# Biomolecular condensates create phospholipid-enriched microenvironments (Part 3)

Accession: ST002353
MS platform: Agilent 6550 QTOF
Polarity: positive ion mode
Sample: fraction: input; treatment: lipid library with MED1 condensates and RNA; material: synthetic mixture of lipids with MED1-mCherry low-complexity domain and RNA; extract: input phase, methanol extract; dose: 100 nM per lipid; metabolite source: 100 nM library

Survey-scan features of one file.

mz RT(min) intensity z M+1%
159.102 0.14 1.7e3 - -
500.396 0.14 1.0e3 - -
385.303 0.16 1.4e3 - -
424.381 0.16 1.2e3 - -
495.443 0.17 1.2e3 - -
413.341 0.19 1.7e3 - -
250.182 0.19 1.1e3 - -
299.194 0.20 1.4e3 - -
290.233 0.20 1.3e3 - -
234.184 0.20 1.3e3 - -
430.318 0.22 1.3e3 - -
384.277 0.24 1.7e3 - -
455.388 0.24 1.5e3 - -
287.275 0.24 1.2e3 - -
438.431 0.24 1.1e3 - -
123.115 0.26 4.3e3 - -
179.143 0.26 1.4e3 - -
259.208 0.26 1.4e3 - -
268.234 0.26 1.3e3 - -
206.152 0.26 1.3e3 - -
511.448 0.26 1.1e3 - -
443.352 0.26 1.0e3 - -
315.307 0.26 1.0e3 - -
397.304 0.27 1.8e3 - -
199.096 0.27 1.4e3 - -
239.127 0.27 1.3e3 - -
580.567 0.27 1.1e3 - -
320.259 0.27 1.0e3 - -
211.205 0.29 1.6e3 - -
467.445 0.29 1.6e3 - -
315.230 0.29 1.3e3 - -
231.176 0.29 1.3e3 - -
429.340 0.29 1.1e3 - -
430.386 0.29 1.1e3 - -
124.102 0.29 1.0e3 - -
454.389 0.30 2.4e3 - -
318.227 0.30 1.8e3 - -
329.247 0.30 1.3e3 - -
181.086 0.30 1.2e3 - -
411.383 0.32 2.2e3 - -
512.430 0.32 1.5e3 - -
295.299 0.32 1.5e3 - -
154.090 0.32 1.3e3 - -
409.330 0.32 1.2e3 - -
97.101 0.32 9.9e2 - -
439.413 0.34 2.1e3 - -
236.164 0.34 1.6e3 - -
170.089 0.34 1.3e3 - -
226.186 0.34 1.1e3 - -
210.157 0.34 1.0e3 - -
141.127 0.35 1.4e3 - -
353.269 0.37 1.7e3 - -
317.249 0.37 1.5e3 - -
253.252 0.37 1.3e3 - -
338.312 0.37 1.1e3 - -
304.248 0.39 1.5e3 - -
484.468 0.39 1.1e3 - -
107.085 0.40 1.5e3 - -
357.354 0.40 1.4e3 - -
254.218 0.40 1.4e3 - -
479.445 0.40 1.3e3 - -
452.412 0.40 1.2e3 - -
385.310 0.42 1.8e3 - -
472.398 0.42 1.4e3 - -
483.459 0.42 1.2e3 - -
195.174 0.42 1.2e3 - -
438.397 0.42 1.1e3 - -
694.141 0.42 1.0e3 - -
453.398 0.44 2.0e3 - -
359.296 0.44 1.6e3 - -
211.206 0.44 1.6e3 - -
343.338 0.44 1.5e3 - -
395.316 0.44 1.4e3 - -
263.201 0.44 1.3e3 - -
437.362 0.44 1.1e3 - -
388.268 0.44 1.1e3 - -
211.097 0.45 1.1e3 - -
321.278 0.47 1.3e3 - -
274.237 0.47 1.2e3 - -
284.189 0.47 1.2e3 - -
147.117 0.47 1.2e3 - -
280.162 0.47 9.8e2 - -
116.107 0.49 1.4e3 - -
469.437 0.49 1.4e3 - -
371.368 0.49 1.1e3 - -
232.189 0.49 1.1e3 - -
276.180 0.49 1.1e3 - -
367.284 0.50 1.8e3 - -
427.356 0.50 1.6e3 - -
481.398 0.50 1.6e3 - -
313.209 0.50 1.4e3 - -
381.300 0.50 1.4e3 - -
407.387 0.50 1.3e3 - -
281.174 0.50 1.1e3 - -
212.171 0.50 9.8e2 - -
373.275 0.50 9.6e2 - -
124.077 0.57 3.4e3 - -
279.160 0.62 4.8e4 - -
171.138 0.62 3.6e4 - -
209.189 0.62 3.6e4 - -
